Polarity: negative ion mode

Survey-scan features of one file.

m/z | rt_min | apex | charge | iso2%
463.767 | 18.68 | 5.4e0 | - | -
263.873 | 18.69 | 2.1e1 | - | -
339.836 | 18.70 | 4.1e0 | - | -
206.971 | 18.71 | 1.5e1 | - | -
677.608 | 18.71 | 5.1e0 | - | -
134.988 | 18.73 | 8.3e0 | - | -
162.883 | 18.74 | 9.1e0 | - | -
174.879 | 18.76 | 1.3e1 | - | -
218.865 | 18.76 | 1.2e1 | - | -
159.889 | 18.76 | 8.1e0 | - | -
115.922 | 18.76 | 7.1e0 | - | -
146.939 | 18.77 | 2.6e1 | - | -
134.865 | 18.77 | 1.1e1 | - | -
158.889 | 18.77 | 6.1e0 | - | -
178.982 | 18.78 | 7.1e0 | - | -
263.863 | 18.80 | 1.7e1 | - | -
152.898 | 18.81 | 1.0e1 | - | -
150.918 | 18.81 | 1.0e1 | - | -
262.857 | 18.84 | 1.6e1 | - | -
158.894 | 18.84 | 8.1e0 | - | -
117.936 | 18.84 | 6.1e0 | - | -
138.016 | 18.84 | 5.1e0 | - | -
180.896 | 18.86 | 8.7e0 | - | -
101.939 | 18.86 | 5.1e0 | - | -
173.868 | 18.87 | 1.9e1 | - | -
134.984 | 18.87 | 8.5e0 | - | -
150.920 | 18.87 | 8.1e0 | - | -
306.775 | 18.87 | 5.1e0 | - | -
217.860 | 18.88 | 2.3e1 | - | -
118.992 | 18.88 | 6.6e0 | - | -
136.870 | 18.89 | 5.1e0 | - | -
190.926 | 18.90 | 2.2e1 | - | -
160.894 | 18.90 | 1.3e1 | - | -
159.889 | 18.90 | 8.1e0 | - | -
174.883 | 18.91 | 1.3e1 | - | -
103.920 | 18.91 | 1.3e1 | - | -
129.882 | 18.91 | 7.1e0 | - | -
294.827 | 18.91 | 6.1e0 | - | -
162.979 | 18.92 | 1.5e1 | - | -
218.863 | 18.92 | 9.1e0 | - | -
307.859 | 18.92 | 1.5e1 | - | -
146.942 | 18.93 | 2.4e1 | - | -
134.865 | 18.94 | 8.1e0 | - | -
352.862 | 18.95 | 8.1e0 | - | -
190.872 | 18.96 | 7.1e0 | - | -
142.901 | 18.96 | 4.1e0 | - | -
146.888 | 18.97 | 7.7e0 | - | -
158.888 | 18.98 | 7.3e0 | - | -
100.952 | 18.98 | 4.5e0 | - | -
116.925 | 19.00 | 2.0e1 | - | -
145.934 | 19.01 | 1.9e1 | - | -
180.895 | 19.01 | 5.1e0 | - | -
206.976 | 19.02 | 1.4e1 | - | -
173.873 | 19.03 | 2.4e1 | - | -
263.865 | 19.03 | 1.3e1 | - | -
128.934 | 19.04 | 6.3e0 | - | -
202.918 | 19.04 | 5.1e0 | - | -
290.800 | 19.04 | 4.1e0 | - | -
105.937 | 19.05 | 5.1e0 | - | -
146.936 | 19.06 | 2.4e1 | - | -
156.893 | 19.06 | 8.1e0 | - | -
352.843 | 19.08 | 9.1e0 | - | -
150.909 | 19.08 | 8.5e0 | - | -
162.983 | 19.09 | 1.3e1 | - | -
178.977 | 19.09 | 7.1e0 | - | -
148.905 | 19.09 | 4.1e0 | - | -
105.937 | 19.10 | 5.1e0 | - | -
128.927 | 19.13 | 7.1e0 | - | -
162.904 | 19.14 | 1.0e1 | - | -
158.895 | 19.14 | 8.1e0 | - | -
387.805 | 19.14 | 4.1e0 | - | -
103.918 | 19.16 | 8.9e0 | - | -
165.911 | 19.17 | 4.1e0 | - | -
469.778 | 19.19 | 1.3e1 | - | -
118.993 | 19.20 | 1.4e1 | - | -
162.887 | 19.20 | 1.3e1 | - | -
128.933 | 19.20 | 4.1e0 | - | -
162.892 | 19.22 | 1.1e1 | - | -
105.941 | 19.22 | 4.1e0 | - | -
180.894 | 19.23 | 1.3e1 | - | -
100.933 | 19.23 | 4.1e0 | - | -
145.930 | 19.24 | 1.2e1 | - | -
159.897 | 19.24 | 8.1e0 | - | -
115.918 | 19.24 | 5.1e0 | - | -
475.807 | 19.24 | 4.1e0 | - | -
160.893 | 19.25 | 1.1e1 | - | -
229.029 | 19.25 | 4.1e0 | - | -
116.926 | 19.25 | 2.1e1 | - | -
162.984 | 19.25 | 1.2e1 | - | -
165.903 | 19.25 | 5.1e0 | - | -
128.933 | 19.25 | 4.1e0 | - | -
263.863 | 19.27 | 1.3e1 | - | -
152.894 | 19.27 | 4.1e0 | - | -
424.795 | 19.28 | 6.1e0 | - | -
103.915 | 19.29 | 1.3e1 | - | -
174.878 | 19.29 | 1.2e1 | - | -
162.896 | 19.30 | 1.4e1 | - | -
145.935 | 19.30 | 1.1e1 | - | -
129.877 | 19.31 | 5.1e0 | - | -
132.869 | 19.31 | 8.1e0 | - | -
128.929 | 19.31 | 4.1e0 | - | -
261.873 | 19.33 | 5.1e0 | - | -
395.784 | 19.33 | 4.1e0 | - | -
229.023 | 19.34 | 6.4e0 | - | -
173.873 | 19.35 | 1.4e1 | - | -
115.919 | 19.35 | 9.1e0 | - | -
100.929 | 19.36 | 6.1e0 | - | -
138.013 | 19.36 | 4.1e0 | - | -
173.870 | 19.38 | 1.6e1 | - | -
162.888 | 19.40 | 1.4e1 | - | -
162.983 | 19.40 | 9.1e0 | - | -
105.928 | 19.40 | 4.1e0 | - | -
145.930 | 19.42 | 1.1e1 | - | -
387.796 | 19.42 | 6.6e0 | - | -
148.900 | 19.42 | 4.1e0 | - | -
152.900 | 19.46 | 9.1e0 | - | -
